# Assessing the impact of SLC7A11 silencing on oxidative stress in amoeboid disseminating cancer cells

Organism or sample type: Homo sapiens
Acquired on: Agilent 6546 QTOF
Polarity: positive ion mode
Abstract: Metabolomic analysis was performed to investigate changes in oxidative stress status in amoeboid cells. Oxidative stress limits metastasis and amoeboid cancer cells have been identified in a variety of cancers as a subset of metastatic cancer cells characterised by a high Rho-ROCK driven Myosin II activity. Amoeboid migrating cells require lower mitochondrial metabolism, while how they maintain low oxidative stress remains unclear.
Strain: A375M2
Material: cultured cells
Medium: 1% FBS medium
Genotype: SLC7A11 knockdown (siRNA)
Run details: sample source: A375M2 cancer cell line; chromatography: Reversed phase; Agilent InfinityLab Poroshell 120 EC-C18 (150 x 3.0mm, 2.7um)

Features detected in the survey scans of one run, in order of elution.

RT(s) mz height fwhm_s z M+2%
983 310.157 1.3e4 6 1 -
983 348.323 5.2e3 6 - -
984 340.355 1.6e4 5 - -
984 302.303 7.6e3 6 - -
985 355.330 1.4e4 9 1 15
985 369.344 7.1e3 8 1 -
986 390.307 1.5e4 5 1 -
986 351.298 8.6e3 6 - -
986 353.149 8.2e3 6 - -
986 329.314 8.0e3 6 - -
986 338.127 7.9e3 7 1 -
987 277.178 2.1e4 6 1 -
987 339.152 1.7e4 7 1 -
987 262.142 8.6e3 6 - -
987 331.166 6.7e3 7 - -
987 268.262 5.2e3 8 - -
987 323.267 5.1e3 5 - -
987 509.098 4.8e3 6 - -
988 313.319 6.0e3 9 - -
989 522.352 2.2e4 29 - -
989 544.334 1.6e4 26 - -
989 342.371 1.2e4 6 1 -
989 316.319 1.2e4 5 1 -
989 309.141 8.6e3 8 - -
989 258.277 5.2e3 6 - -
990 107.085 5.5e3 8 - -
991 648.223 1.0e4 6 1 -
993 301.254 8.7e3 6 1 -
993 409.144 7.1e3 12 - -
993 531.404 5.1e3 22 1 -
994 272.293 6.2e3 6 - -
994 214.926 5.8e3 6 - -
994 462.841 5.4e3 213 - -
997 927.665 5.7e3 13 1 -
997 249.155 5.1e3 98 - -
998 504.374 2.1e4 12 1 10
998 282.277 6.3e3 7 - -
998 1051.804 4.8e3 12 1 -
999 437.190 5.4e3 4 - -
999 520.348 5.0e3 12 - -
